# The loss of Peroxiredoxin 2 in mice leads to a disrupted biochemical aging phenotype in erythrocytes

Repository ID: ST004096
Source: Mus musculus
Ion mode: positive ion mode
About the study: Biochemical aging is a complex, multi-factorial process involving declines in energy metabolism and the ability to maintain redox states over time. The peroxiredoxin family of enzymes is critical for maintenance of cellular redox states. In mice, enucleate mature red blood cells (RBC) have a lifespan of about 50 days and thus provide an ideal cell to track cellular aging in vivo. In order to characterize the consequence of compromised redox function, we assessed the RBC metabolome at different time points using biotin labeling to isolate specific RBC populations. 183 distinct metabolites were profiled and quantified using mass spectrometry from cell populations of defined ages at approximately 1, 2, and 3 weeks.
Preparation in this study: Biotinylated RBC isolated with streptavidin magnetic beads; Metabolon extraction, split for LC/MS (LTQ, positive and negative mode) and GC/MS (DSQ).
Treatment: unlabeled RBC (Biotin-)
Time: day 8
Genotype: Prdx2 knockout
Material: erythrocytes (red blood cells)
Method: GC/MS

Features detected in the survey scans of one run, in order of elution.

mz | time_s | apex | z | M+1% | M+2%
206.6 | 517 | 1.3e5 | - | - | -
191.3 | 518 | 6.4e4 | - | - | -
66.0 | 518 | 6.9e4 | - | - | -
146.3 | 519 | 6.8e4 | - | - | -
206.2 | 519 | 1.1e5 | - | - | -
369.1 | 520 | 1.4e5 | - | - | -
299.2 | 520 | 1.9e5 | 1 | 19 | -
72.3 | 520 | 1.2e5 | - | - | -
191.0 | 521 | 8.1e4 | - | - | -
149.1 | 521 | 7.6e4 | - | - | -
281.1 | 521 | 1.1e5 | - | - | -
211.0 | 521 | 2.1e5 | - | - | -
283.2 | 522 | 6.6e4 | - | - | -
211.2 | 522 | 1.5e5 | 1 | 21 | 26
131.0 | 522 | 8.2e4 | - | - | -
209.4 | 522 | 6.6e4 | - | - | -
72.0 | 522 | 8.9e4 | - | - | -
103.1 | 522 | 6.9e4 | - | - | -
281.1 | 525 | 1.3e5 | - | - | -
206.2 | 525 | 9.0e4 | - | - | -
355.3 | 525 | 7.9e4 | - | - | -
193.0 | 526 | 6.4e4 | - | - | -
69.3 | 527 | 7.1e4 | - | - | -
96.2 | 527 | 8.6e4 | - | - | -
115.1 | 528 | 3.1e5 | - | - | -
204.2 | 528 | 2.5e5 | - | - | -
216.2 | 528 | 2.4e5 | - | - | -
144.2 | 528 | 2.3e5 | - | - | -
218.2 | 528 | 1.4e5 | - | - | -
243.2 | 528 | 1.3e5 | - | - | -
146.3 | 528 | 1.1e5 | - | - | -
217.3 | 528 | 1.1e5 | - | - | -
128.8 | 528 | 1.1e5 | - | - | -
349.3 | 528 | 1.1e5 | - | - | -
162.0 | 528 | 9.2e4 | - | - | -
241.2 | 528 | 7.9e4 | - | - | -
193.1 | 528 | 7.7e4 | - | - | -
219.2 | 528 | 7.3e4 | - | - | -
59.1 | 528 | 2.2e5 | - | - | -
100.1 | 528 | 2.2e5 | - | - | -
206.3 | 528 | 1.8e5 | - | - | -
348.3 | 528 | 1.7e5 | - | - | -
69.1 | 528 | 1.4e5 | - | - | -
162.3 | 528 | 1.4e5 | - | - | -
132.9 | 528 | 1.0e5 | - | - | -
205.4 | 528 | 9.9e4 | - | - | -
259.3 | 528 | 9.9e4 | - | - | -
244.1 | 528 | 8.4e4 | - | - | -
117.1 | 528 | 7.8e4 | - | - | -
58.3 | 528 | 7.1e4 | - | - | -
153.2 | 528 | 7.0e4 | - | - | -
208.1 | 528 | 1.4e5 | - | - | -
191.0 | 528 | 8.3e4 | - | - | -
103.1 | 529 | 6.4e4 | - | - | -
133.1 | 529 | 3.0e5 | - | - | -
140.3 | 529 | 1.5e5 | - | - | -
115.0 | 529 | 1.5e5 | - | - | -
76.0 | 529 | 1.3e5 | - | - | -
320.2 | 529 | 9.8e4 | - | - | -
114.2 | 529 | 7.4e4 | - | - | -
219.2 | 529 | 6.5e4 | - | - | -
127.7 | 530 | 2.9e5 | - | - | -
56.1 | 530 | 2.8e5 | - | - | -
71.8 | 530 | 2.3e5 | - | - | -
59.1 | 530 | 2.1e5 | - | - | -
218.3 | 530 | 2.1e5 | - | - | -
131.1 | 530 | 1.9e5 | - | - | -
217.9 | 530 | 1.7e5 | - | - | -
155.3 | 530 | 1.5e5 | - | - | -
204.2 | 530 | 1.5e5 | - | - | -
113.2 | 530 | 1.4e5 | - | - | -
146.0 | 530 | 1.3e5 | - | - | -
243.7 | 530 | 1.1e5 | - | - | -
145.4 | 530 | 1.1e5 | - | - | -
132.1 | 530 | 1.0e5 | - | - | -
55.1 | 530 | 1.0e5 | - | - | -
274.2 | 530 | 9.2e4 | - | - | -
202.3 | 530 | 9.2e4 | - | - | -
116.1 | 530 | 8.0e4 | - | - | -
58.1 | 530 | 7.7e4 | - | - | -
86.1 | 530 | 7.1e4 | - | - | -
66.0 | 530 | 6.5e4 | - | - | -
191.3 | 530 | 6.4e4 | - | - | -
57.0 | 530 | 6.3e4 | - | - | -
149.1 | 530 | 2.4e5 | 1 | 15 | 15
130.1 | 530 | 1.9e5 | - | - | -
221.2 | 530 | 9.9e4 | 1 | 20 | -
355.0 | 530 | 9.8e4 | - | - | -
71.2 | 530 | 8.9e4 | - | - | -
112.1 | 530 | 8.3e4 | - | - | -
85.1 | 530 | 7.6e4 | - | - | -
188.2 | 530 | 6.5e4 | - | - | -
281.1 | 530 | 1.5e5 | - | - | -
267.1 | 530 | 7.6e4 | - | - | -
205.4 | 530 | 6.3e4 | - | - | -
241.1 | 532 | 1.2e5 | - | - | -
289.2 | 532 | 9.5e4 | - | - | -
257.2 | 532 | 2.3e5 | 1 | 29 | -
188.0 | 532 | 1.4e5 | - | - | -
216.3 | 532 | 8.2e4 | - | - | -
209.2 | 533 | 8.5e4 | - | - | -
147.7 | 533 | 1.2e5 | - | - | -
146.7 | 534 | 2.1e5 | - | - | -
218.0 | 534 | 7.1e4 | - | - | -
192.2 | 534 | 1.6e5 | - | - | -
218.3 | 534 | 1.5e5 | - | - | -
355.2 | 535 | 6.9e4 | 1 | 22 | 29
221.2 | 535 | 1.1e5 | - | - | -
146.2 | 535 | 9.4e4 | - | - | -
191.1 | 536 | 9.8e4 | - | - | -
132.9 | 536 | 7.3e4 | - | - | -
147.3 | 538 | 2.1e5 | - | - | -
72.0 | 539 | 6.5e4 | - | - | -
77.3 | 539 | 6.3e4 | - | - | -
146.6 | 539 | 1.0e5 | - | - | -
191.4 | 539 | 7.1e4 | - | - | -
205.8 | 540 | 6.6e4 | - | - | -
66.2 | 540 | 7.7e4 | - | - | -
206.7 | 540 | 1.6e5 | - | - | -
191.1 | 541 | 9.6e4 | - | - | -
145.7 | 541 | 8.0e4 | - | - | -
192.1 | 542 | 6.3e4 | - | - | -
206.1 | 543 | 6.5e4 | - | - | -
117.2 | 545 | 9.4e4 | - | - | -
147.3 | 545 | 2.7e5 | - | - | -
283.1 | 545 | 7.7e4 | - | - | -
72.0 | 545 | 2.0e5 | - | - | -
209.1 | 545 | 7.9e4 | - | - | -
285.2 | 545 | 7.9e4 | - | - | -
299.1 | 545 | 1.8e5 | - | - | -
77.0 | 545 | 1.8e5 | - | - | -
281.1 | 545 | 1.1e5 | - | - | -
193.1 | 545 | 9.0e4 | 1 | 17 | -
466.3 | 545 | 8.7e4 | - | - | -
300.2 | 545 | 6.8e4 | - | - | -
75.9 | 545 | 6.6e4 | - | - | -
206.6 | 546 | 1.5e5 | - | - | -
133.1 | 546 | 9.0e4 | - | - | -
148.1 | 546 | 7.9e4 | - | - | -
149.2 | 546 | 9.0e4 | - | - | -
95.9 | 548 | 7.5e4 | - | - | -
146.1 | 549 | 7.6e4 | - | - | -
299.2 | 549 | 9.4e4 | - | - | -
231.2 | 550 | 1.3e5 | - | - | -
116.2 | 550 | 2.6e5 | 1 | 14 | 11
74.1 | 550 | 1.3e5 | - | - | -
132.1 | 550 | 9.2e4 | - | - | -
188.2 | 550 | 7.8e4 | - | - | -
149.1 | 550 | 7.2e4 | - | - | -
116.0 | 550 | 1.8e5 | - | - | -
131.2 | 550 | 9.7e4 | - | - | -
130.7 | 550 | 7.3e4 | - | - | -
190.8 | 551 | 8.4e4 | - | - | -
133.1 | 553 | 7.2e4 | - | - | -
69.2 | 554 | 8.3e4 | - | - | -
206.2 | 556 | 9.0e4 | - | - | -
76.3 | 556 | 7.1e4 | - | - | -
208.7 | 556 | 6.4e4 | - | - | -
72.2 | 557 | 8.6e4 | - | - | -
217.1 | 558 | 7.8e4 | - | - | -
70.3 | 558 | 7.7e4 | - | - | -
51.2 | 558 | 7.5e4 | - | - | -
57.1 | 558 | 2.8e5 | - | - | -
77.0 | 558 | 2.7e5 | - | - | -
105.2 | 558 | 2.4e5 | - | - | -
78.1 | 558 | 2.3e5 | - | - | -
71.2 | 558 | 2.0e5 | - | - | -
55.1 | 558 | 1.9e5 | - | - | -
65.1 | 558 | 1.7e5 | - | - | -
79.1 | 558 | 1.2e5 | - | - | -
70.0 | 558 | 1.1e5 | - | - | -
119.0 | 558 | 1.1e5 | - | - | -
69.1 | 558 | 1.1e5 | - | - | -
117.0 | 558 | 1.0e5 | - | - | -
103.1 | 558 | 1.0e5 | - | - | -
134.1 | 558 | 1.0e5 | - | - | -
56.1 | 558 | 9.5e4 | - | - | -
66.1 | 558 | 8.4e4 | - | - | -
85.2 | 558 | 7.6e4 | - | - | -
104.1 | 558 | 1.4e5 | - | - | -
106.1 | 558 | 7.8e4 | 1 | 13 | -
119.2 | 558 | 7.9e4 | - | - | -
100.0 | 558 | 7.2e4 | - | - | -
146.5 | 559 | 1.5e5 | - | - | -
115.2 | 561 | 9.5e4 | - | - | -
96.0 | 561 | 8.7e4 | - | - | -
177.1 | 561 | 7.4e4 | - | - | -
103.2 | 561 | 6.7e4 | - | - | -
276.5 | 561 | 2.9e5 | - | - | -
275.9 | 561 | 2.5e5 | - | - | -
205.2 | 561 | 2.4e5 | - | - | -
189.1 | 561 | 2.3e5 | - | - | -
145.1 | 561 | 2.1e5 | - | - | -
128.9 | 561 | 1.2e5 | - | - | -
131.0 | 561 | 1.0e5 | - | - | -
128.0 | 561 | 1.0e5 | - | - | -
219.3 | 561 | 9.6e4 | - | - | -
161.1 | 561 | 9.3e4 | - | - | -
290.7 | 561 | 9.0e4 | - | - | -
149.1 | 561 | 8.9e4 | - | - | -
193.0 | 561 | 8.7e4 | - | - | -
76.0 | 561 | 8.6e4 | - | - | -
132.7 | 561 | 8.5e4 | - | - | -
299.0 | 561 | 7.9e4 | - | - | -
117.0 | 561 | 7.5e4 | - | - | -
163.0 | 561 | 7.3e4 | - | - | -
88.2 | 561 | 7.0e4 | - | - | -
187.2 | 561 | 6.7e4 | - | - | -
190.2 | 561 | 6.3e4 | - | - | -
55.2 | 561 | 1.9e5 | - | - | -
165.2 | 561 | 1.8e5 | 1 | 18 | -
133.1 | 561 | 1.5e5 | - | - | -
203.1 | 561 | 1.5e5 | - | - | -
91.2 | 561 | 1.2e5 | - | - | -
105.2 | 561 | 9.4e4 | - | - | -
274.3 | 561 | 9.1e4 | - | - | -
141.2 | 561 | 8.6e4 | - | - | -
119.3 | 561 | 8.5e4 | - | - | -
289.8 | 561 | 8.3e4 | - | - | -
114.7 | 561 | 7.8e4 | - | - | -
179.1 | 561 | 7.4e4 | - | - | -
129.2 | 561 | 7.1e4 | - | - | -
193.3 | 561 | 6.7e4 | - | - | -
220.6 | 562 | 1.1e5 | - | - | -
191.1 | 562 | 8.8e4 | - | - | -
208.2 | 563 | 1.6e5 | - | - | -
217.4 | 565 | 7.7e4 | - | - | -
100.1 | 565 | 1.8e5 | - | - | -
114.2 | 565 | 1.7e5 | - | - | -
130.1 | 565 | 1.3e5 | - | - | -
131.2 | 565 | 1.3e5 | - | - | -
219.2 | 565 | 1.3e5 | 1 | 24 | 16
144.2 | 565 | 1.1e5 | - | - | -
132.2 | 565 | 1.0e5 | - | - | -
145.8 | 565 | 8.6e4 | - | - | -
116.2 | 565 | 6.9e4 | - | - | -
72.2 | 565 | 2.9e5 | - | - | -
218.2 | 565 | 2.1e5 | - | - | -
59.1 | 565 | 1.9e5 | - | - | -
133.1 | 565 | 1.6e5 | - | - | -
258.2 | 565 | 1.4e5 | - | - | -
115.1 | 565 | 1.4e5 | - | - | -
191.3 | 565 | 1.3e5 | 1 | 23 | -
146.3 | 565 | 1.3e5 | - | - | -
231.2 | 565 | 1.2e5 | 1 | 27 | -
82.2 | 565 | 1.2e5 | - | - | -
56.2 | 565 | 1.1e5 | - | - | -
142.3 | 565 | 1.0e5 | - | - | -
103.0 | 565 | 1.0e5 | - | - | -
82.9 | 565 | 9.2e4 | - | - | -
129.1 | 565 | 9.1e4 | - | - | -
88.1 | 565 | 9.1e4 | - | - | -
101.1 | 565 | 9.0e4 | - | - | -
257.2 | 565 | 8.2e4 | - | - | -
281.2 | 565 | 8.1e4 | - | - | -
127.2 | 565 | 8.0e4 | - | - | -
126.5 | 565 | 7.0e4 | - | - | -
154.2 | 566 | 7.8e4 | - | - | -
55.2 | 566 | 6.8e4 | - | - | -
209.2 | 566 | 1.2e5 | - | - | -
191.0 | 566 | 6.7e4 | - | - | -
206.2 | 567 | 1.1e5 | - | - | -
192.2 | 568 | 6.3e4 | - | - | -
260.2 | 568 | 2.4e5 | - | - | -
74.2 | 568 | 1.3e5 | - | - | -
128.1 | 568 | 1.3e5 | - | - | -
54.9 | 568 | 6.9e4 | - | - | -
217.3 | 568 | 1.7e5 | - | - | -
129.1 | 568 | 9.9e4 | - | - | -
132.9 | 568 | 8.6e4 | - | - | -
146.8 | 571 | 2.1e5 | - | - | -
72.4 | 571 | 1.3e5 | - | - | -
205.3 | 571 | 7.1e4 | - | - | -
209.1 | 572 | 1.2e5 | 1 | 14 | -
244.3 | 573 | 7.3e4 | - | - | -
69.0 | 573 | 6.4e4 | - | - | -
156.3 | 574 | 2.2e5 | 1 | 20 | 16
206.1 | 574 | 8.6e4 | - | - | -
280.8 | 574 | 6.9e4 | - | - | -
126.0 | 574 | 2.9e5 | - | - | -
204.2 | 574 | 2.8e5 | - | - | -
216.2 | 574 | 2.6e5 | 1 | 25 | -
226.1 | 574 | 1.9e5 | - | - | -
188.2 | 574 | 1.7e5 | 1 | 21 | -
211.2 | 574 | 1.7e5 | 1 | 18 | 22
133.1 | 574 | 1.7e5 | - | - | -
318.3 | 574 | 1.6e5 | - | - | -
200.2 | 574 | 1.5e5 | - | - | -
218.2 | 574 | 1.4e5 | 1 | 22 | 10
113.1 | 574 | 1.3e5 | - | - | -
131.1 | 574 | 1.3e5 | - | - | -
319.3 | 574 | 1.2e5 | - | - | -
139.1 | 574 | 1.1e5 | - | - | -
190.2 | 574 | 1.0e5 | - | - | -
202.1 | 574 | 9.0e4 | - | - | -
260.0 | 574 | 8.3e4 | - | - | -
201.3 | 574 | 7.0e4 | - | - | -
76.0 | 574 | 6.5e4 | - | - | -
146.1 | 574 | 2.2e5 | - | - | -
155.1 | 574 | 2.1e5 | - | - | -
130.9 | 574 | 1.5e5 | - | - | -
344.3 | 574 | 1.1e5 | - | - | -
59.1 | 574 | 1.1e5 | - | - | -
100.2 | 574 | 1.0e5 | - | - | -
301.2 | 574 | 9.7e4 | - | - | -
205.2 | 574 | 9.5e4 | - | - | -
129.1 | 574 | 8.9e4 | - | - | -
345.2 | 574 | 8.8e4 | - | - | -
130.0 | 574 | 8.5e4 | - | - | -
154.2 | 574 | 8.4e4 | - | - | -
191.1 | 574 | 7.9e4 | - | - | -
70.1 | 574 | 7.8e4 | - | - | -
230.1 | 574 | 6.6e4 | - | - | -
225.6 | 574 | 6.5e4 | - | - | -
125.7 | 574 | 9.7e4 | - | - | -
132.1 | 574 | 9.4e4 | - | - | -
72.3 | 575 | 2.1e5 | - | - | -
281.2 | 575 | 1.1e5 | - | - | -
206.6 | 576 | 1.3e5 | - | - | -
98.2 | 576 | 9.7e4 | - | - | -
206.3 | 577 | 7.5e4 | - | - | -
205.9 | 578 | 7.1e4 | - | - | -
146.4 | 579 | 7.9e4 | - | - | -
154.1 | 579 | 6.9e4 | - | - | -
59.0 | 580 | 6.3e4 | - | - | -
96.0 | 580 | 6.8e4 | - | - | -
206.3 | 581 | 9.3e4 | - | - | -
281.1 | 581 | 8.9e4 | - | - | -
144.1 | 583 | 2.7e5 | - | - | -
268.5 | 583 | 1.9e5 | - | - | -
53.1 | 583 | 1.8e5 | - | - | -
257.3 | 583 | 1.6e5 | - | - | -
79.1 | 583 | 1.2e5 | - | - | -
266.9 | 583 | 1.1e5 | - | - | -
200.2 | 583 | 7.6e4 | - | - | -
90.1 | 583 | 7.3e4 | - | - | -
243.3 | 583 | 2.9e5 | - | - | -
127.4 | 583 | 2.9e5 | - | - | -
159.1 | 583 | 2.8e5 | 1 | 12 | -
70.1 | 583 | 2.8e5 | - | - | -
68.2 | 583 | 2.7e5 | - | - | -
54.1 | 583 | 2.6e5 | - | - | -
105.1 | 583 | 2.5e5 | 1 | 9 | 11
267.7 | 583 | 2.4e5 | - | - | -
171.2 | 583 | 2.3e5 | - | - | -
84.1 | 583 | 2.2e5 | - | - | -
99.1 | 583 | 2.1e5 | - | - | -
111.1 | 583 | 2.1e5 | - | - | -
286.3 | 583 | 1.7e5 | - | - | -
89.1 | 583 | 1.5e5 | - | - | -
114.1 | 583 | 1.4e5 | - | - | -
142.3 | 583 | 1.4e5 | - | - | -
186.2 | 583 | 1.2e5 | - | - | -
199.1 | 583 | 1.2e5 | - | - | -
85.1 | 583 | 1.1e5 | - | - | -
226.3 | 583 | 1.1e5 | - | - | -
109.1 | 583 | 1.1e5 | - | - | -
241.2 | 583 | 1.1e5 | - | - | -
157.0 | 583 | 1.0e5 | - | - | -
244.3 | 583 | 9.9e4 | 1 | 28 | -
82.1 | 583 | 9.0e4 | - | - | -
173.1 | 583 | 8.2e4 | - | - | -
125.1 | 583 | 8.1e4 | - | - | -
91.0 | 583 | 7.7e4 | - | - | -
80.2 | 583 | 7.5e4 | - | - | -
94.3 | 583 | 7.5e4 | - | - | -
135.1 | 583 | 7.1e4 | - | - | -
153.1 | 583 | 6.9e4 | - | - | -
121.1 | 583 | 6.9e4 | - | - | -
112.0 | 583 | 6.7e4 | - | - | -
62.1 | 583 | 6.5e4 | - | - | -
184.4 | 583 | 6.4e4 | - | - | -
100.2 | 583 | 6.3e4 | - | - | -
187.2 | 584 | 1.9e5 | 1 | 20 | 17
60.1 | 584 | 1.4e5 | - | - | -
86.2 | 584 | 1.4e5 | - | - | -
93.1 | 584 | 1.2e5 | - | - | -
96.1 | 584 | 1.1e5 | - | - | -
126.0 | 584 | 9.3e4 | - | - | -
88.1 | 584 | 9.3e4 | - | - | -
242.6 | 584 | 8.0e4 | - | - | -
87.3 | 584 | 7.5e4 | - | - | -
123.3 | 584 | 7.4e4 | - | - | -
154.1 | 584 | 6.7e4 | - | - | -
66.0 | 584 | 6.6e4 | - | - | -
328.3 | 584 | 7.9e4 | - | - | -
101.1 | 585 | 2.1e5 | - | - | -
103.1 | 585 | 1.9e5 | - | - | -
297.3 | 585 | 1.1e5 | - | - | -
209.1 | 585 | 8.6e4 | - | - | -
370.2 | 585 | 8.1e4 | - | - | -
285.2 | 585 | 7.5e4 | - | - | -
356.1 | 585 | 7.2e4 | - | - | -
315.2 | 585 | 2.7e5 | - | - | -
211.1 | 585 | 2.5e5 | 1 | 22 | -
445.2 | 585 | 1.2e5 | 1 | 45 | -
341.1 | 585 | 1.0e5 | - | - | -
256.1 | 585 | 9.8e4 | - | - | -
219.1 | 585 | 8.2e4 | - | - | -
206.6 | 585 | 1.6e5 | - | - | -
